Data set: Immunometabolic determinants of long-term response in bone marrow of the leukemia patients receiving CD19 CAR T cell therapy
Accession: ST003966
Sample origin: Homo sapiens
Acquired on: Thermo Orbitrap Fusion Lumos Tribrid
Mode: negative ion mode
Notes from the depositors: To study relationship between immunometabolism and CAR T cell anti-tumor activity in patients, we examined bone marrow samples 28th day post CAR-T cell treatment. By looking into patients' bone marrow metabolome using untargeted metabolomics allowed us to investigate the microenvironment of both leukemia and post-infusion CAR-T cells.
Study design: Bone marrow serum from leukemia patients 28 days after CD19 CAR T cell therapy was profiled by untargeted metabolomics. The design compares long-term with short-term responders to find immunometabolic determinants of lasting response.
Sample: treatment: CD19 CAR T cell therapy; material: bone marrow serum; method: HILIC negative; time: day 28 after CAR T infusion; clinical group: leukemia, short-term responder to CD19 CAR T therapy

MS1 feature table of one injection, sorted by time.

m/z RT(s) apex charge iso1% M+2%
307.1513 574 9.9e4 - - -
210.9314 575 7.3e4 - - -
172.9579 575 8.3e5 - - -
232.9247 575 3.1e5 - - -
173.9575 575 8.8e4 1 15 -
231.9785 576 2.3e5 - - -
208.9346 576 1.6e5 - - -
141.0218 576 9.2e4 - - -
323.1461 577 2.3e5 - - -
223.0200 577 1.0e5 - - -
282.9577 577 8.6e4 - - -
174.9540 577 9.1e4 - - -
240.8708 578 1.3e5 - - -
254.9606 578 8.5e4 - - -
178.9727 579 1.7e5 - - -
299.0062 579 1.0e5 - - -
299.0298 579 8.1e4 - - -
132.9962 583 7.8e4 - - -
485.1994 583 1.4e5 1 20 -
238.8701 587 9.0e4 - - -
237.8712 587 9.6e4 - - -
178.9602 587 7.4e4 - - -
254.9486 588 1.8e5 1 23 23
238.9814 588 1.0e5 - - -
320.9719 588 9.4e4 1 28 -
283.0286 588 8.8e5 - - -
485.0495 588 2.4e5 - - -
318.9830 588 2.1e5 1 32 -
460.9951 588 1.6e5 1 47 45
486.0510 588 1.6e5 - - -
184.0103 588 1.4e5 - - -
238.9897 588 1.3e5 - - -
237.9931 588 1.3e5 1 13 -
487.0481 588 1.3e5 - - -
336.9938 588 1.2e5 1 33 33
124.0404 588 1.1e5 - - -
376.9873 588 9.3e4 - - -
397.0093 588 9.3e4 1 37 30
400.9862 588 8.9e4 1 44 -
445.0346 588 8.8e4 - - -
313.0270 588 7.7e4 - - -
329.0218 589 7.3e4 - - -
277.0354 589 7.0e4 - - -
303.0225 589 4.8e5 1 31 27
425.0409 589 1.2e5 1 39 34
159.0150 589 1.2e5 1 14 -
285.0262 590 1.2e5 - - -
187.0100 590 1.1e5 - - -
254.9975 590 7.7e4 - - -
236.9924 591 8.2e5 - - -
284.0304 591 1.3e5 1 15 -
261.0287 591 7.8e4 - - -
234.8722 591 7.2e4 - - -
231.0362 591 7.1e4 - - -
374.9875 592 1.7e5 1 31 -
73.0297 595 6.3e5 - - -
350.9329 598 1.4e5 - - -
260.9632 598 1.1e5 - - -
410.9543 598 1.5e5 1 34 -
234.9758 601 4.3e5 - - -
365.0318 601 1.2e5 - - -
73.0297 603 6.0e5 - - -
215.9600 606 1.1e5 - - -
112.9891 607 1.5e5 - - -
230.9802 608 1.7e5 - - -
112.9881 609 1.9e5 - - -
195.0448 609 7.3e5 - - -
208.9210 609 1.2e5 - - -
268.9421 610 4.5e5 1 7 -
89.0267 610 1.9e5 - - -
314.9787 610 1.8e5 - - -
210.9100 610 8.8e4 - - -
103.0403 612 2.7e5 - - -
359.0149 613 2.1e5 1 21 13
119.0349 613 2.0e5 - - -
87.0087 613 1.8e5 - - -
233.9785 613 1.6e5 - - -
121.0295 614 2.2e5 - - -
89.0267 614 1.6e5 - - -
112.9891 614 1.1e5 - - -
217.0126 614 7.8e4 - - -
119.0169 615 1.0e5 - - -
119.0349 616 2.0e5 - - -
115.0400 617 1.7e5 - - -
116.9285 619 1.2e5 - - -
101.0244 621 2.2e5 - - -
87.0088 621 1.8e5 - - -
119.0349 622 2.1e5 - - -
96.9696 622 2.6e5 - - -
103.0400 623 3.1e5 - - -
121.0295 625 2.4e5 - - -
119.0349 625 2.0e5 - - -
119.0349 628 2.0e5 - - -
103.0400 628 3.2e5 - - -
129.0557 628 2.2e5 - - -
101.0244 629 2.2e5 - - -
115.0400 629 1.8e5 - - -
87.0087 629 1.7e5 - - -
96.9696 631 2.8e5 - - -
141.0219 632 6.9e4 - - -
121.0295 632 2.3e5 - - -
124.0404 634 1.1e5 - - -
89.0260 635 2.0e5 - - -
115.0400 635 1.7e5 - - -
129.0557 637 2.4e5 - - -
96.9696 637 2.6e5 - - -
87.0088 637 1.8e5 - - -
115.0400 637 1.8e5 - - -
119.0349 639 2.0e5 - - -
121.0295 641 2.4e5 - - -
101.0244 642 2.2e5 - - -
89.0260 643 2.0e5 - - -
112.9878 643 1.5e5 - - -
112.9891 643 1.3e5 - - -
89.0224 647 7.6e4 - - -
96.9696 649 2.3e5 - - -
236.9713 649 1.7e5 - - -
240.9696 649 1.1e5 - - -
87.0087 650 1.8e5 - - -
202.9874 654 6.8e4 - - -
129.0557 654 2.3e5 - - -
101.0244 655 2.3e5 - - -
381.0093 655 2.0e5 - - -
247.0136 655 9.1e4 - - -
103.0402 656 3.1e5 - - -
121.0295 656 2.4e5 - - -
124.0404 656 1.2e5 - - -
73.0296 657 6.1e5 - - -
96.9696 657 1.9e5 - - -
220.9959 657 1.5e5 1 8 -
103.0403 658 3.4e5 - - -
276.9419 658 1.1e5 - - -
174.9925 660 1.1e5 - - -
119.0349 661 2.0e5 - - -
217.0125 661 1.0e5 - - -
217.0088 661 9.7e4 - - -
374.9923 663 6.3e5 - - -
299.0061 663 6.1e5 - - -
390.9648 663 2.5e5 - - -
456.9958 663 1.7e5 1 16 -
73.0297 668 6.1e5 - - -
352.9281 672 8.0e4 - - -
87.0087 680 1.8e5 - - -
96.9696 681 2.1e5 - - -
129.0557 682 2.5e5 - - -
121.0295 684 2.6e5 - - -
143.0713 688 9.8e4 - - -
73.0296 691 5.9e5 - - -
115.0400 694 2.0e5 - - -
124.0404 694 1.2e5 - - -
121.0295 695 2.8e5 - - -
101.0244 695 2.5e5 - - -
113.9889 695 1.5e5 - - -
103.0400 696 3.3e5 - - -
87.0087 696 1.9e5 - - -
113.0243 696 7.0e4 - - -
129.0557 699 2.6e5 - - -
90.0277 699 2.1e5 1 5 -
103.0403 701 2.9e5 - - -
141.0218 702 8.1e4 - - -
141.0202 702 7.2e4 - - -
396.9818 703 7.1e4 - - -
103.0403 704 3.2e5 - - -
115.0400 707 2.0e5 - - -
122.0247 707 8.4e4 - - -
129.0557 707 2.5e5 - - -
171.1027 710 3.8e5 - - -
121.0295 710 2.9e5 - - -
129.0557 713 2.7e5 - - -
87.0087 715 2.0e5 - - -
73.0294 717 7.4e5 - - -
127.0012 717 9.7e4 - - -
248.9604 723 1.1e5 - - -
191.0198 725 3.9e5 - - -
305.0232 725 1.2e5 - - -
178.9727 727 8.9e4 - - -
217.0266 727 7.4e4 - - -
129.0557 728 2.5e5 - - -
132.8678 729 9.9e4 - - -
96.9696 730 2.3e5 - - -
134.8652 730 6.9e4 - - -
112.9886 731 2.1e5 - - -
89.0265 731 1.9e5 - - -
223.0200 731 1.3e5 - - -
286.9508 732 9.8e4 - - -
295.0048 735 7.6e4 - - -
171.0275 735 1.4e5 - - -
299.0298 737 1.1e5 - - -
273.8911 746 6.8e4 - - -
73.0294 774 8.1e5 - - -
336.9100 778 1.2e5 - - -
195.9058 784 1.0e5 - - -
272.8832 787 1.4e5 - - -
194.9059 796 6.2e5 - - -
209.9341 798 7.9e4 - - -
286.9120 802 4.2e5 - - -
250.9816 802 1.1e5 - - -
287.9116 802 7.0e4 - - -
374.8947 808 2.3e5 - - -
292.8915 810 8.1e5 - - -
310.9022 810 3.8e5 - - -
314.8735 810 1.3e5 - - -
294.8884 810 1.1e5 - - -
208.9346 815 7.8e5 - - -
210.9315 815 3.4e5 - - -
288.9090 815 1.6e5 - - -
235.9536 815 8.8e4 - - -
370.8689 820 1.3e5 1 29 -
434.8616 820 1.2e5 1 30 -
293.8911 824 1.8e5 - - -
398.9310 824 9.9e4 - - -
316.9271 824 1.4e5 - - -
311.9018 828 8.4e4 - - -
334.9386 829 2.3e5 - - -
316.9823 835 8.1e4 - - -
113.9941 850 6.9e4 - - -
113.9942 858 1.0e5 - - -
113.9942 866 1.7e5 - - -
113.9942 868 1.6e5 - - -
113.9942 870 1.8e5 - - -
122.0328 875 7.6e4 - - -
144.0455 885 5.8e5 - - -
73.0294 891 9.0e5 - - -
113.9942 891 2.7e5 - - -
121.0295 893 6.5e5 - - -
129.0557 893 2.8e5 - - -
113.9942 895 2.7e5 - - -
179.0381 897 3.9e5 - - -
182.9886 897 2.3e5 - - -
233.1547 897 1.8e5 - - -
102.0097 897 1.1e5 - - -
119.0169 898 1.1e6 - - -
155.0018 898 8.8e5 - - -
158.9391 898 8.3e5 - - -
94.9806 898 3.3e5 - - -
95.0251 899 1.0e5 - - -
